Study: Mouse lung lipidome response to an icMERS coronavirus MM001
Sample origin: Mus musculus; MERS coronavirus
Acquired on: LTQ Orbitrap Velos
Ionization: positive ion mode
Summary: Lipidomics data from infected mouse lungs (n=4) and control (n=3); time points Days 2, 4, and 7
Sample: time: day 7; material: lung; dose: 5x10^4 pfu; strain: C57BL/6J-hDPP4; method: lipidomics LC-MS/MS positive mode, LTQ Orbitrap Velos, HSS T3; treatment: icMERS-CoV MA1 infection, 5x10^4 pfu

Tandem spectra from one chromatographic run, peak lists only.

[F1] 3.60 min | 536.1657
Ion m/z	Int.
149.0447	5586
167.0551	1039
221.0840	1229
223.0634	1099
281.0509	7407
299.0614	10000
341.0175	836
344.9757	2102
359.0280	1395
415.0365	4617

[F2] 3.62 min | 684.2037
Ion m/z	Int.
149.0447	3035
221.0840	3391
225.0425	2773
239.0946	1931
281.0510	1559
285.0096	2078
341.0176	6367
355.0693	6636
359.0279	10000
429.0882	3730

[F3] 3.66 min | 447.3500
Ion m/z	Int.
99.1351	1211
141.1076	7139
289.1123	10000
307.2133	2893
386.8805	723
429.3445	1910
430.2744	3613
431.2192	4192
438.1826	1107
439.3878	1737

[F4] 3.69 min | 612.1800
Ion m/z	Int.
149.0449	2693
221.0842	3455
281.0511	1677
285.0097	2537
287.0062	1891
299.0621	2068
355.0697	6558
356.0706	4080
357.0676	10000
402.9834	1556

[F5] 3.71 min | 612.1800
Ion m/z	Int.
221.1785	443
355.1616	6294
356.1540	4089
357.1272	10000
371.2657	525
373.1960	494
579.1567	1346
593.5193	559
594.4310	880
595.3785	1426

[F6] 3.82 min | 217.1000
Ion m/z	Int.
129.0994	718
135.1336	515
155.1331	2330
158.1109	1974
170.2007	520
171.1558	726
176.2205	1707
180.8098	502
199.2325	10000
200.1229	2256

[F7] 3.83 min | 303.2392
Ion m/z	Int.
130.0956	3168
135.8818	3251
150.0130	2741
165.8813	2701
175.8538	2677
220.9710	10000
285.1569	3129
291.9725	2482

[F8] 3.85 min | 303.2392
Ion m/z	Int.
171.1985	1330
207.2531	1070
215.2122	1470
218.1430	1351
221.1076	2763
234.0936	981
245.1807	1283
257.2472	2135
285.1491	10000
286.3199	1644

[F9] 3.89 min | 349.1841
Ion m/z	Int.
149.0258	1222
233.0545	8607
247.1663	3350
251.1774	1329
265.2444	2197
267.0232	2283
291.0978	1605
305.1458	1382
331.2524	10000
332.3613	2237

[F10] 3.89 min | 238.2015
Ion m/z	Int.
104.9918	4222
149.0600	2759
167.9932	2989
175.1484	3323
180.9028	2710
192.1004	2812
210.1848	2498
220.1318	9257
220.1628	3124
221.1650	10000

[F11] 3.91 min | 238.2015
Ion m/z	Int.
133.1288	739
180.1853	257
193.1887	10000
210.2113	728
220.2623	1360
221.2481	1111

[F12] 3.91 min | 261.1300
Ion m/z	Int.
144.9272	174
188.0943	109
189.0975	290
200.0924	219
201.0967	1115
202.8852	157
205.1236	80
220.8859	130
220.9923	97
261.1306	10000

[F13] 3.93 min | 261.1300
Ion m/z	Int.
170.1524	833
184.2318	692
189.1418	1515
193.2354	859
201.1895	9824
203.2000	1725
205.2051	7954
216.1811	1285
243.1990	10000
244.2578	1853

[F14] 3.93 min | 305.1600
Ion m/z	Int.
108.9667	76
128.9534	1279
142.9478	236
164.8113	72
164.9215	252
186.9121	92
222.9651	83
244.9796	110
286.9898	175
305.1566	10000

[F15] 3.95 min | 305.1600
Ion m/z	Int.
129.0130	1476
218.1459	1210
223.0642	1428
249.2820	1189
259.2542	2118
260.0728	1203
269.2512	1115
273.1455	1093
287.2168	10000
288.2726	1547

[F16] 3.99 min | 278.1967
Ion m/z	Int.
101.9618	2444
128.9528	7935
134.1430	2770
168.1415	3151
190.1033	3040
201.0463	2871
260.2136	6021
261.1955	10000
271.0592	2625

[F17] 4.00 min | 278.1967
Ion m/z	Int.
97.1282	690
137.1230	419
181.2011	1190
204.0933	256
215.0768	10000
216.1172	671
243.1808	365
244.2814	231
250.2555	314
261.2841	1226

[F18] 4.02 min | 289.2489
Ion m/z	Int.
166.2058	1071
170.0258	397
171.1444	396
229.2910	418
231.1966	603
244.2972	10000
245.1849	743
271.2920	3313
272.2805	1945
273.2994	344

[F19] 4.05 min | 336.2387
Ion m/z	Int.
101.0598	2174
123.0801	2249
123.8875	1845
128.9534	5652
144.9274	10000
164.9299	3577
183.1042	1661
203.7691	1509
300.2010	2353
318.2134	3992

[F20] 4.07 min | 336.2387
Ion m/z	Int.
101.1358	635
115.0816	756
123.1373	2404
141.1554	441
215.1876	479
273.2381	788
291.3034	10000
300.2884	981
318.2814	4065
319.1940	1333

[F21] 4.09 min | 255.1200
Ion m/z	Int.
123.0243	704
137.1318	623
181.2197	1904
195.1729	10000
196.1097	264
199.2385	237
209.2035	338
219.2037	759
237.2607	3325
238.2630	285

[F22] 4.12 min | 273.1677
Ion m/z	Int.
129.1221	1283
199.1309	1996
201.1794	3544
213.2289	1965
217.1841	1190
227.1349	3085
228.1227	1757
230.2587	2182
255.2511	10000
256.3118	4903

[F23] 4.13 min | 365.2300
Ion m/z	Int.
104.9922	1014
128.9533	3147
144.9277	913
152.9902	1140
164.9281	604
174.1489	2091
202.8854	671
202.9225	952
203.0525	1041
284.8702	10000

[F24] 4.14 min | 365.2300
Ion m/z	Int.
283.1859	1486
292.1112	1033
302.3147	2051
305.2594	2382
307.2704	1832
321.3281	1002
329.3447	1025
347.3813	10000
348.3824	3191
357.0298	1384

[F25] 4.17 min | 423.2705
Ion m/z	Int.
258.3030	1103
302.2563	1320
324.9930	1251
363.4042	1716
365.2075	1552
378.4659	1968
391.2855	2399
405.3323	10000
406.2144	2632
414.9522	3625

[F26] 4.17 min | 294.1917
Ion m/z	Int.
115.0757	3250
125.0002	2545
128.9533	10000
163.0790	1930
171.1156	2793
217.1203	4515
231.1356	2068
275.2893	2264
276.1951	4226
277.1917	2687

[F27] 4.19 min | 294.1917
Ion m/z	Int.
164.0508	640
181.2072	1832
220.2528	711
231.1095	5820
234.1360	684
236.2749	628
249.1717	10000
266.2028	703
276.2865	6016
277.2875	1980

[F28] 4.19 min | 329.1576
Ion m/z	Int.
98.9842	10000
123.0416	3777
137.0571	3455
181.0833	4060
183.0625	5703
197.0781	4724
197.1147	2229
226.8854	7139
255.1199	8125
329.1573	6211

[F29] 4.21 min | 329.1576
Ion m/z	Int.
123.1405	1824
137.0681	3838
181.0638	3606
183.0772	3105
197.1523	4839
251.1559	3760
253.1170	6807
255.1706	10000
311.2826	5781
312.3336	1572

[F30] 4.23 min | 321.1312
Ion m/z	Int.
123.0515	1755
145.1070	767
153.0854	978
205.2542	893
258.1977	1239
260.8982	914
285.2791	1105
292.8618	1030
303.2983	10000
312.9320	1628

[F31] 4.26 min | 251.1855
Ion m/z	Int.
115.1288	465
117.1281	10000
135.0972	1143
175.1759	7798
193.1835	1890
233.1946	4736

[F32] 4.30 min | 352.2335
Ion m/z	Int.
97.0712	3699
99.0400	1621
101.1256	2120
111.0702	1967
113.0306	5972
123.0369	1628
278.2738	1378
289.1895	10000
307.0576	1293
334.2282	8608

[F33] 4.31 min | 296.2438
Ion m/z	Int.
128.9537	333
149.0228	226
249.1949	294
254.1397	410
260.2112	1058
261.1967	637
278.2223	10000

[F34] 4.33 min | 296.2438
Ion m/z	Int.
194.2368	381
196.1821	392
200.1667	322
238.2428	423
250.2325	290
251.2189	5645
264.2545	658
268.2339	300
278.2980	10000
279.2592	2854

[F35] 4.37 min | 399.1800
Ion m/z	Int.
129.0152	1605
255.2222	10000
267.2885	571
273.3375	2637
299.2778	1391
325.3171	427
355.0752	525
363.1740	479
381.3462	2858
390.4197	525

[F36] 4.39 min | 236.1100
Ion m/z	Int.
120.0032	511
121.9567	333
125.0469	318
138.1275	2261
159.0651	10000
177.0903	408
218.1146	541
218.1519	582
219.1457	471

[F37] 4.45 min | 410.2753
Ion m/z	Int.
97.1210	2377
123.0985	6675
141.1404	2632
329.2013	4204
347.1989	2273
365.2109	2798
375.2598	6338
392.2654	10000
393.1660	5752
402.0398	2627

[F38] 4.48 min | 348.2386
Ion m/z	Int.
111.1190	1534
113.1156	2629
123.1242	1191
127.1385	1643
167.1446	2803
185.2264	1218
251.2634	2052
285.1947	10000
330.2902	7314
331.2734	1721

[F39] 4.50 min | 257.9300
Ion m/z	Int.
155.9988	324
195.1232	279
198.1922	646
213.2146	437
222.2621	301
225.1946	296
239.2073	2257
240.2054	10000
241.1517	7935
241.7784	1013

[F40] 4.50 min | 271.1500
Ion m/z	Int.
128.9535	510
148.0874	179
168.0066	550
170.0448	299
171.0626	569
186.9123	228
197.1152	182
230.1404	420
239.1016	222
271.1502	10000

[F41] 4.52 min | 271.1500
Ion m/z	Int.
139.1174	1175
197.1293	1848
213.2537	1716
215.1445	1853
226.2194	1137
227.2585	1444
235.2623	2291
239.2139	2490
253.2291	10000
254.3003	4341

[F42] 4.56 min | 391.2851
Ion m/z	Int.
113.1189	4404
149.0491	10000
149.8503	320
167.0421	2098
261.1709	3047
279.1711	9307
329.1028	236
355.3370	297
373.2665	1057
374.3540	460

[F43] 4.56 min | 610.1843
Ion m/z	Int.
149.0449	1624
221.0842	2715
239.0948	1263
281.0513	1320
285.0098	2737
299.0620	2057
355.0699	10000
400.9840	950
415.0370	920
418.9950	751

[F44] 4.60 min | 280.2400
Ion m/z	Int.
149.0905	674
150.1904	478
205.1139	2034
206.1294	6689
220.2637	517
222.2017	490
235.2073	10000
262.2808	3816
263.3008	3062
264.0845	447

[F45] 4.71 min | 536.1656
Ion m/z	Int.
149.0447	5391
167.0552	1281
221.0841	1272
223.0634	1013
281.0511	7314
299.0616	10000
341.0174	898
344.9761	2267
359.0281	1477
415.0366	5024

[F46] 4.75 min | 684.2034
Ion m/z	Int.
149.0447	3245
221.0839	4111
225.0426	3140
239.0944	1825
285.0097	2020
299.0613	1637
341.0178	6455
355.0695	6743
359.0280	10000
429.0880	3726

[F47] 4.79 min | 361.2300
Ion m/z	Int.
157.0717	1243
263.1615	2028
270.2378	2781
298.3281	1632
301.2594	2026
316.3021	4382
329.2828	1450
343.3000	10000
344.3550	6265
353.3918	1501

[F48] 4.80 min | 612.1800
Ion m/z	Int.
149.0447	2184
221.0840	3323
239.0942	1786
285.0093	2412
287.0069	1941
299.0616	1827
301.0591	1466
355.0694	6602
356.0701	3701
357.0676	10000

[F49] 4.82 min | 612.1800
Ion m/z	Int.
223.1530	384
281.2845	382
355.1288	4817
356.1468	3223
357.2023	10000
373.3004	579
579.2396	690
594.5732	422
595.3547	1218
603.4225	310

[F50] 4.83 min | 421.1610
Ion m/z	Int.
128.9539	171
273.0862	571
347.1231	7388
376.2593	5137
421.1596	10000

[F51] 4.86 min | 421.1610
Ion m/z	Int.
347.1553	5039
348.1865	830
358.3262	267
363.3622	232
376.2943	10000
385.2375	285
389.2825	211
403.2860	1937
404.2799	446
412.9298	382

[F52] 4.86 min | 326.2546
Ion m/z	Int.
128.9538	9905
144.9264	2216
164.9205	4813
184.8889	2695
186.9113	4757
227.0883	10000
233.0365	6380
251.0461	3162
260.8796	2440
268.8924	3128

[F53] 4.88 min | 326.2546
Ion m/z	Int.
183.1779	4299
251.0853	9673
252.1786	1542
267.2872	3882
268.3368	1665
281.2652	3613
290.3447	2493
291.3140	1870
308.3267	10000
309.3572	8062

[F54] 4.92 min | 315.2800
Ion m/z	Int.
241.2463	491
253.1648	574
255.2378	793
257.2859	10000
259.2772	878
269.2655	1071
271.2808	452
287.3254	801
297.1662	5879
298.2667	3418

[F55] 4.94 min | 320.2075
Ion m/z	Int.
113.1403	868
123.1444	908
139.1621	1664
185.2145	1615
257.0391	819
278.9537	1820
285.2337	3206
302.2750	4241
303.2620	10000
303.9882	1246

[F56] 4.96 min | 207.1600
Ion m/z	Int.
89.1014	1420
133.1410	4209
145.1387	3604
145.9681	243
149.1934	853
151.0632	10000
165.1532	1488
166.0238	522
177.1498	318
189.2132	1663

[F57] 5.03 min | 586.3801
Ion m/z	Int.
199.1459	2593
243.2400	287
331.2720	1226
375.3261	862
419.3791	285
445.4833	331
463.4524	903
533.3806	656
551.4410	10000
569.3089	278

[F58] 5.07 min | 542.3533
Ion m/z	Int.
199.1063	1454
243.1241	264
331.2216	1862
375.2941	484
401.3200	229
419.3989	831
489.4627	302
507.3207	10000
508.1847	253
525.1963	323

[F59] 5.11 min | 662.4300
Ion m/z	Int.
199.1199	1376
331.2672	1029
419.3572	798
489.3845	850
577.4543	876
593.8282	983
595.4358	10000
598.5029	1245
609.5184	1203
645.2485	724

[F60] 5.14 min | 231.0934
Ion m/z	Int.
110.0878	573
119.0877	493
170.1818	886
171.0313	1164
172.9703	871
175.1238	10000
189.1581	1936
199.1731	856
213.2059	8803
214.2110	2071

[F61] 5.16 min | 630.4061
Ion m/z	Int.
199.1140	2576
331.2533	1282
375.2939	646
419.3541	471
489.4672	405
507.4581	720
532.9708	287
577.6239	632
595.4628	10000
613.4400	318

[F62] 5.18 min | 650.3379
Ion m/z	Int.
187.0636	1621
301.1586	3882
373.2662	1986
387.2188	4043
487.2912	9731
515.3484	2128
573.4302	5376
615.3781	5518
632.7720	2764
633.3729	10000

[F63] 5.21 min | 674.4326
Ion m/z	Int.
199.1476	3330
331.2608	1345
375.2876	814
419.4277	552
551.5423	624
560.5570	471
621.4822	1053
639.4720	10000
656.4350	472
674.4353	632

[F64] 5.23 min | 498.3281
Ion m/z	Int.
199.1786	1158
331.3194	748
375.2954	1432
445.3660	341
463.3475	10000

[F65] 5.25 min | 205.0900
Ion m/z	Int.
57.0697	828
85.0732	955
129.0738	570
136.0937	1035
145.1618	2397
163.9884	10000
187.2170	6636
188.1562	4604

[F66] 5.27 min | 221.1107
Ion m/z	Int.
95.0605	359
137.0823	10000
161.0822	5444
179.0927	3569
221.1104	3359

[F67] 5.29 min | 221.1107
Ion m/z	Int.
119.1281	559
121.1559	1064
123.0289	862
125.1662	877
145.1925	536
165.1896	517
175.2116	2971
193.2227	862
203.1637	10000
204.2527	966

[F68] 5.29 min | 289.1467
Ion m/z	Int.
98.9842	2266
105.0335	2392
124.0871	2421
124.9998	3246
162.9735	4308
166.0974	4398
224.9657	3029
231.0931	10000
258.1850	4803
271.1705	1810

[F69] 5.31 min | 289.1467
Ion m/z	Int.
107.1227	818
166.1159	2810
189.0292	862
193.1693	1077
205.0516	825
228.2399	867
231.2219	10000
258.3149	1183
271.2761	7061
272.2315	2986

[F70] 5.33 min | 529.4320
Ion m/z	Int.
286.2419	10000
302.2753	5493
441.5279	327
448.3265	253
453.4229	6128
469.1809	878
494.5148	305
511.3773	1648
512.4131	905
520.9961	578

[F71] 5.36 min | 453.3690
Ion m/z	Int.
210.2569	5835
226.2853	1782
227.2541	3005
244.2323	2494
417.4845	1200
418.4890	290
435.4425	10000
436.4008	2561
444.6700	395
445.3459	341

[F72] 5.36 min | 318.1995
Ion m/z	Int.
97.0650	1416
99.0443	3772
115.0752	1175
178.2299	1101
201.0459	1138
217.1706	1005
221.1101	1665
231.0934	10000
245.0739	2194
302.3101	990

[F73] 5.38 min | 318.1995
Ion m/z	Int.
113.1408	838
219.2543	472
231.2151	10000
254.2541	465
255.2076	1384
258.1609	617
260.1262	985
273.1983	2020
300.1662	3792
301.1906	3721

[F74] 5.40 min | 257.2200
Ion m/z	Int.
197.0182	243
211.2455	313
225.0777	263
239.2136	1730
240.2632	10000
241.2350	405

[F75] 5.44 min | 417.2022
Ion m/z	Int.
209.1902	4579
329.2444	2052
356.9756	3176
359.1858	2711
373.8673	2691
382.3223	1962
398.8279	2091
399.4927	10000
408.1115	1611
409.2235	1629

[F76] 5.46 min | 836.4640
Ion m/z	Int.
401.3419	742
601.3601	742
619.5573	643
651.6122	1895
729.4503	6689
747.4222	3696
773.5270	903
801.5350	7188
818.9012	2107
819.6517	10000

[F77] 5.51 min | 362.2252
Ion m/z	Int.
97.1033	378
122.0236	380
132.1377	485
149.0231	10000
235.0356	432
345.1965	1478

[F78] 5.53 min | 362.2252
Ion m/z	Int.
99.0548	4490
133.1584	770
149.0620	1896
247.0716	10000
247.9056	313
265.1599	1980
303.0060	396
305.1724	271
345.1523	3315
346.2368	908

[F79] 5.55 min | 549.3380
Ion m/z	Int.
313.2990	1707
486.3656	1743
489.1440	3275
505.0895	3228
506.1270	1852
513.2607	2340
514.5163	2102
531.3131	10000
532.2289	6485
541.3450	7244

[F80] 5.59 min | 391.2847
Ion m/z	Int.
113.0875	3545
149.0007	10000
167.0407	1877
261.0116	3018
279.1337	9819
328.1378	297
331.0363	416
346.2995	259
373.2076	1221
374.2783	407

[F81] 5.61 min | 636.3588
Ion m/z	Int.
529.4327	1487
547.3449	3926
547.9985	208
600.8524	209
601.5239	2148
618.5687	1322
619.4203	10000

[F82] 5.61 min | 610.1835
Ion m/z	Int.
149.0447	1615
221.0840	2583
239.0945	1317
281.0507	1329
285.0095	2734
299.0614	1924
355.0696	10000
400.9840	1152
415.0366	942
418.9941	647

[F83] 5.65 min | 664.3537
Ion m/z	Int.
401.3842	1771
501.3976	2517
529.3378	5630
547.4451	1389
587.5234	2202
601.4231	3201
608.5311	10000
619.4122	1589
629.4607	2410
647.4578	5317

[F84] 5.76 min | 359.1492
Ion m/z	Int.
91.1158	2646
97.0606	1132
127.0584	2252
145.0660	1561
231.1639	917
249.1145	4163
251.1205	10000
267.1493	5469
341.1991	5415
342.2754	907

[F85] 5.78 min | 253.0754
Ion m/z	Int.
123.0418	528
165.1977	380
193.1069	1249
195.2104	1124
207.2263	1237
211.0911	691
217.2410	1646
225.2603	629
235.1736	10000
236.1862	538

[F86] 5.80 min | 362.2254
Ion m/z	Int.
113.1227	596
132.1693	4966
157.1586	593
299.3530	1180
302.1376	594
317.1630	2101
319.0354	641
327.2359	1094
345.2298	10000
346.1073	628

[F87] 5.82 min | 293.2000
Ion m/z	Int.
101.0597	4333
109.1014	547
123.0803	1534
128.9532	539
235.1306	1024
261.0658	1414
262.0732	10000
275.1608	600
275.1976	1217
278.0688	1192

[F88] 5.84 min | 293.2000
Ion m/z	Int.
101.0993	8369
189.1621	1153
229.2216	1843
239.7411	1342
247.2526	1819
257.1909	1610
262.2607	1218
265.1310	1097
275.2981	10000
276.2075	2231

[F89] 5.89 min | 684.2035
Ion m/z	Int.
149.0447	3147
221.0841	4299
225.0426	2866
239.0948	1948
285.0097	2186
299.0614	1599
341.0179	6382
355.0697	6216
359.0282	10000
429.0881	3467

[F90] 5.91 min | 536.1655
Ion m/z	Int.
149.0448	5688
167.0553	1195
201.1117	1323
221.0841	1339
281.0510	7363
299.0617	10000
341.0180	1006
344.9761	2167
359.0283	1708
415.0367	4778

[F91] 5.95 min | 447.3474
Ion m/z	Int.
141.1062	5713
289.1039	10000
307.3007	2668
384.3100	1353
389.3737	1254
402.4583	1930
429.3273	3481
430.2870	1735
431.2389	1498
447.3537	7378

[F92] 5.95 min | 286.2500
Ion m/z	Int.
98.9842	7666
124.9998	8726
128.9542	588
160.9763	10000
162.9732	4604
177.0673	6602
186.9921	983
222.9683	4656
223.9718	616
224.9653	8330

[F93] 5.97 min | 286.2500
Ion m/z	Int.
155.1854	846
177.1369	1532
187.0045	1310
223.1486	2065
225.0458	4321
226.1783	1246
244.2156	869
251.2040	1302
268.3011	6255
269.2067	10000

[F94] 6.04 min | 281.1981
Ion m/z	Int.
133.0490	415
155.0059	569
193.1530	410
207.1631	1047
223.1441	540
235.2034	1462
245.2438	951
250.2638	1032
263.2904	10000
264.2244	1274

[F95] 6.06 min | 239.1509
Ion m/z	Int.
89.0643	861
163.1461	10000
177.1227	1420
179.1956	1342
181.2188	1111
198.1393	605
203.1831	1187
211.2311	739
221.1931	7290
222.1322	553

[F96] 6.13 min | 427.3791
Ion m/z	Int.
111.0922	442
129.0936	1299
185.1285	1865
269.1971	10000
287.2233	2703
297.2158	906
315.2407	2710
409.2267	2573
410.1643	2128
418.8744	1421

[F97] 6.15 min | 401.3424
Ion m/z	Int.
201.1554	2095
255.1796	869
329.2138	1263
338.2064	950
341.0540	1129
356.3434	1203
365.4129	3748
383.3537	10000
384.2660	1814
392.6786	1355

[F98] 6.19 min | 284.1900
Ion m/z	Int.
98.9843	2320
124.9994	4547
133.0858	1829
153.9086	932
160.9763	6433
164.9295	896
186.9927	1373
222.9686	10000
239.1489	2179
266.1912	848

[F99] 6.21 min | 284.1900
Ion m/z	Int.
163.0726	488
184.1407	261
223.0874	580
238.2851	857
239.2048	10000
242.1658	250
248.2309	601
249.1720	241
266.2170	2695
267.1709	1743

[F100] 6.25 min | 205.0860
Ion m/z	Int.
130.9875	1647
135.0913	1708
145.0898	4661
147.1589	2893
149.1801	1115
159.1972	1815
164.0394	10000
165.1302	1074
187.1991	7896
188.2197	4990
